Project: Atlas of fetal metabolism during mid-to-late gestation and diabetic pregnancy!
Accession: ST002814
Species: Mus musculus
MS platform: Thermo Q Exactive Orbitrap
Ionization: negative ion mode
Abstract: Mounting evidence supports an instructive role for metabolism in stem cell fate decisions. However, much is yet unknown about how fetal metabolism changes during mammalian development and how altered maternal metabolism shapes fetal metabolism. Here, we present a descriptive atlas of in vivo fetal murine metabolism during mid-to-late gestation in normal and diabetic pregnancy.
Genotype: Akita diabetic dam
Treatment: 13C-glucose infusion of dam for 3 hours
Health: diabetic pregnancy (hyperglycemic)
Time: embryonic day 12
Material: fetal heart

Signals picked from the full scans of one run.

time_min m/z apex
22.89 316.9065 2.3e4
22.89 276.1959 1.8e4
22.89 167.0524 1.7e4
22.89 286.0125 1.7e4
22.89 361.2589 1.6e4
22.89 235.1330 1.6e4
22.89 253.1439 1.5e4
22.89 447.9950 1.5e4
22.89 428.8726 1.5e4
22.89 207.1380 1.3e4
22.89 148.9512 1.3e4
22.89 336.8667 1.3e4
22.89 110.9985 1.3e4
22.89 165.9965 1.2e4
22.89 150.0658 1.2e4
22.89 283.2126 1.2e4
22.89 103.9188 9.9e3
22.89 378.0441 9.7e3
22.89 111.0550 9.6e3
22.89 120.0553 9.5e3
22.95 490.8726 1.0e5
22.95 492.8697 8.1e4
22.95 189.1304 6.9e4
22.95 488.8756 5.1e4
22.95 226.1802 5.0e4
22.95 494.8668 3.1e4
22.95 117.9272 3.0e4
22.95 318.9037 2.6e4
22.95 406.9012 2.6e4
22.95 133.0644 2.5e4
22.95 184.9507 2.4e4
22.95 308.0567 2.1e4
22.95 166.0453 2.1e4
22.95 236.1648 2.1e4
22.95 305.2149 2.0e4
22.95 207.0109 1.8e4
22.95 234.1489 1.2e4
22.95 134.9716 1.2e4
22.95 332.8951 1.2e4
22.95 248.1649 1.1e4
22.95 172.9915 9.6e3
22.95 334.0182 9.4e3
23.00 235.1806 1.3e5
23.00 172.9567 8.7e4
23.00 105.9345 3.1e4
23.00 160.0753 2.5e4
23.00 247.1808 2.1e4
23.00 195.1017 1.8e4
23.00 356.0001 1.8e4
23.00 182.9269 1.7e4
23.00 278.1865 1.6e4
23.00 444.1972 1.5e4
23.00 329.2872 1.5e4
23.00 417.9743 1.3e4
23.00 154.9459 1.1e4
23.00 483.1048 1.1e4
23.00 547.9536 9.0e3
23.06 336.3262 5.1e4
23.06 123.9006 3.7e4
23.06 248.9723 3.3e4
23.06 167.1176 3.3e4
23.06 160.9102 2.0e4
23.06 158.9103 1.8e4
23.06 233.1901 1.7e4
23.06 107.9327 1.5e4
23.06 173.9563 9.7e3
23.06 167.0812 9.1e3
23.12 114.9348 8.7e4
23.12 116.9330 3.8e4
23.12 163.1114 3.2e4
23.12 182.9459 2.6e4
23.12 183.0801 1.4e4
23.12 125.8988 1.3e4
23.12 238.8692 1.1e4
23.17 182.9544 7.9e4
23.17 290.9014 1.6e4
23.24 120.0440 2.7e4
23.24 101.9794 1.1e4
23.24 371.9739 8.7e3
23.30 156.0111 8.8e3
23.35 182.9872 8.4e4
23.35 147.0285 1.4e4
23.41 118.0076 1.3e4
23.41 223.0275 8.8e3
23.53 184.9890 2.7e4
23.53 237.8702 1.1e4
23.59 240.8698 1.4e4
23.59 162.8920 1.3e4
23.59 160.8912 9.4e3
23.59 221.0809 8.6e3
23.64 182.9559 8.3e4
23.64 167.0524 2.4e4
23.64 226.9249 1.1e4
23.64 96.9912 9.4e3
23.71 183.0300 5.7e4
23.71 396.0245 4.4e4
23.71 186.9323 2.9e4
23.71 224.9294 2.7e4
23.71 184.9514 2.6e4
23.71 185.0266 2.1e4
23.71 166.1096 1.5e4
23.71 109.9405 1.3e4
23.71 159.8926 1.1e4
23.77 182.9908 9.5e4
23.77 184.9368 7.2e4
23.77 184.9862 3.1e4
23.77 141.9363 1.3e4
23.77 288.0572 1.1e4
23.77 135.9607 9.2e3
23.83 106.0395 1.1e5
23.83 136.9470 2.8e4
23.83 398.0197 2.1e4
23.83 373.9804 1.4e4
23.83 184.8944 1.2e4
23.88 260.9280 1.1e4
23.88 184.9775 9.0e3
23.94 182.9966 3.2e4
23.94 124.0059 1.1e4
23.94 184.9427 9.6e3
23.94 166.0687 9.5e3
23.94 312.1445 8.9e3
24.01 79.9555 3.3e4
24.01 155.0335 1.2e4
24.01 200.9107 1.0e4
24.01 167.9959 8.7e3
24.06 183.0280 5.8e4
24.13 182.8981 6.2e4
24.13 139.0056 3.3e4
24.13 167.0524 2.3e4
24.13 184.8922 1.9e4
24.13 184.9254 1.0e4
24.19 166.0456 2.5e4
24.19 374.0428 2.1e4
24.19 186.5168 1.3e4
24.19 88.9866 9.1e3
24.19 267.1082 9.1e3
24.19 208.0969 8.5e3
24.25 298.9126 1.8e4
24.25 376.0382 9.0e3
24.25 309.1702 8.9e3
24.25 118.9027 8.7e3
24.25 298.1287 8.6e3
24.31 182.8959 4.8e4
24.31 184.9891 2.8e4
24.31 166.0604 2.4e4
24.31 166.0647 2.0e4
24.31 258.9202 2.0e4
24.31 136.9408 1.1e4
24.31 175.0753 9.4e3
24.37 94.9916 4.9e4
24.37 392.0305 1.0e4
24.37 97.0280 8.9e3
24.42 276.9309 1.5e4
24.42 146.9860 9.1e3
24.49 308.0566 1.0e4
24.54 296.2584 8.7e3
24.54 275.0916 8.7e3
24.60 166.0289 3.1e4
24.60 201.1121 9.9e3
24.66 340.2022 1.1e4
24.66 179.0701 8.8e3
24.66 242.2197 8.7e3
24.72 288.1208 1.6e4
24.72 320.8943 1.2e4
24.78 182.9459 3.5e4
24.78 166.0756 3.2e4
24.78 182.9812 2.7e4
24.78 294.1783 1.2e4
24.78 187.1325 1.0e4
24.84 167.0524 2.7e4
24.84 166.0603 2.4e4
24.84 166.0386 1.5e4
24.84 410.0408 1.3e4
24.84 88.0470 1.0e4
24.84 166.0687 1.0e4
24.84 241.1438 9.9e3
24.84 461.1586 9.5e3
24.84 387.1843 9.4e3
24.84 158.9102 8.9e3
24.89 106.0396 1.9e5
24.89 109.0392 4.1e4
24.89 83.0236 3.5e4
24.89 95.0236 1.2e4
24.89 258.1127 1.0e4
24.89 186.0757 1.0e4
24.96 182.9546 8.6e4
24.96 166.0310 2.9e4
24.96 227.1643 8.7e3
25.01 182.8977 4.9e4
25.01 198.0758 1.2e4
25.01 197.9566 1.2e4
25.01 432.0227 8.6e3
25.01 87.0185 8.5e3
25.07 182.9299 5.0e4
25.07 184.9523 2.7e4
25.07 166.0246 1.2e4
25.13 255.0388 1.0e4
25.13 308.0567 9.5e3
25.13 153.0907 9.2e3
25.13 238.0941 9.2e3
